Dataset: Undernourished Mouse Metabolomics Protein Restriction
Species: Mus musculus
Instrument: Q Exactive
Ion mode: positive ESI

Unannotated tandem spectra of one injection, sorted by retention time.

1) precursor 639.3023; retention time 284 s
**VERY STRONG (over 50%)** 345.1447
**MEDIUM (5 to 20%)** 180.1022 / 470.2284 / 497.2174 / 621.2919 / 639.3032
**WEAK (up to 5%)** 138.0551 / 148.0759 / 162.0916 / 166.0501 / 266.1182 / 317.1497 / 440.1816 / 462.2679

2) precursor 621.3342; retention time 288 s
**VERY STRONG (over 50%)** 373.1758 / 589.3024
**STRONG (20 to 50%)** 257.1287 / 299.1393 / 303.1342 / 346.1915 / 464.2183
**MEDIUM (5 to 20%)** 180.1019 / 333.1836 / 348.2073 / 358.1527 / 465.2259 / 496.2446 / 497.2532

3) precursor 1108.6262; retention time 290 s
**VERY STRONG (over 50%)** 343.1653 / 344.1725 / 593.3330
**STRONG (20 to 50%)** 285.1599
**MEDIUM (5 to 20%)** 136.0759 / 164.0707 / 180.1021 / 211.1230 / 212.1310 / 225.1387 / 271.1442 / 468.2487 / 591.3185 / 592.3212

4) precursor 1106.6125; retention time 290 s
**VERY STRONG (over 50%)** 343.1654 / 591.3180
**MEDIUM (5 to 20%)** 136.0759 / 164.0707 / 466.2344
**WEAK (up to 5%)** 126.0222 / 180.1025 / 211.1235 / 225.1387 / 283.1447 / 344.1703 / 467.2419 / 592.3214

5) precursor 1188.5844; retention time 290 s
**VERY STRONG (over 50%)** 343.1656 / 344.1725 / 593.3334
**STRONG (20 to 50%)** 285.1600
**MEDIUM (5 to 20%)** 136.0757 / 164.0710 / 180.1025 / 211.1232 / 225.1388 / 271.1447 / 345.1751 / 468.2502 / 591.3188 / 592.3220

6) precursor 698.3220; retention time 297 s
**VERY STRONG (over 50%)** 450.1697 / 698.3218
**STRONG (20 to 50%)** 225.1387 / 283.1442
**MEDIUM (5 to 20%)** 136.0759 / 164.0710 / 211.1223 / 224.1310 / 265.1338 / 284.1517 / 301.1549 / 325.1548 / 390.1490 / 573.2363

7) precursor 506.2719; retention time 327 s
**VERY STRONG (over 50%)** 355.2577 / 373.2678
**MEDIUM (5 to 20%)** 81.0687 / 93.0686 / 95.0842 / 105.0684 / 107.0840 / 119.0839 / 133.0993 / 145.0991 / 147.1146 / 159.1146 / 199.1455 / 213.1606

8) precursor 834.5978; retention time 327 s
**VERY STRONG (over 50%)** 373.2679
**STRONG (20 to 50%)** 355.2578
**MEDIUM (5 to 20%)** 95.0842 / 105.0684 / 107.0840 / 119.0839 / 133.0993 / 145.0993 / 147.1148 / 159.1145 / 161.1302 / 247.1657 / 261.1811 / 391.2785

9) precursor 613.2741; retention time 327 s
**VERY STRONG (over 50%)** 126.0202 / 462.2604 / 480.2706
**STRONG (20 to 50%)** 319.2376 / 337.2475 / 498.2814
**MEDIUM (5 to 20%)** 157.0990 / 159.1148 / 180.0994 / 199.1456 / 208.0609 / 209.1294 / 227.1400 / 516.2905

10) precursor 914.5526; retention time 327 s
**VERY STRONG (over 50%)** 355.2579 / 373.2682
**STRONG (20 to 50%)** 408.3047
**MEDIUM (5 to 20%)** 81.0688 / 95.0843 / 105.0685 / 107.0841 / 119.0840 / 133.0994 / 145.0993 / 159.1147 / 199.1452 / 213.1607 / 391.2782

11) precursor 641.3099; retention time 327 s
**VERY STRONG (over 50%)** 180.0995
**STRONG (20 to 50%)** 124.0742 / 162.0892 / 303.1662 / 308.1088 / 398.2021
**MEDIUM (5 to 20%)** 138.0892 / 206.0785 / 208.0942 / 216.0993 / 262.1044 / 280.1142 / 301.1504 / 516.2263

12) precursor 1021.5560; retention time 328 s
**VERY STRONG (over 50%)** 126.0203 / 337.2478 / 462.2605 / 480.2708 / 498.2817
**STRONG (20 to 50%)** 209.1299 / 227.1404 / 319.2373 / 355.2589 / 516.2912 / 533.3182
**MEDIUM (5 to 20%)** 145.0993 / 159.1148 / 199.1450
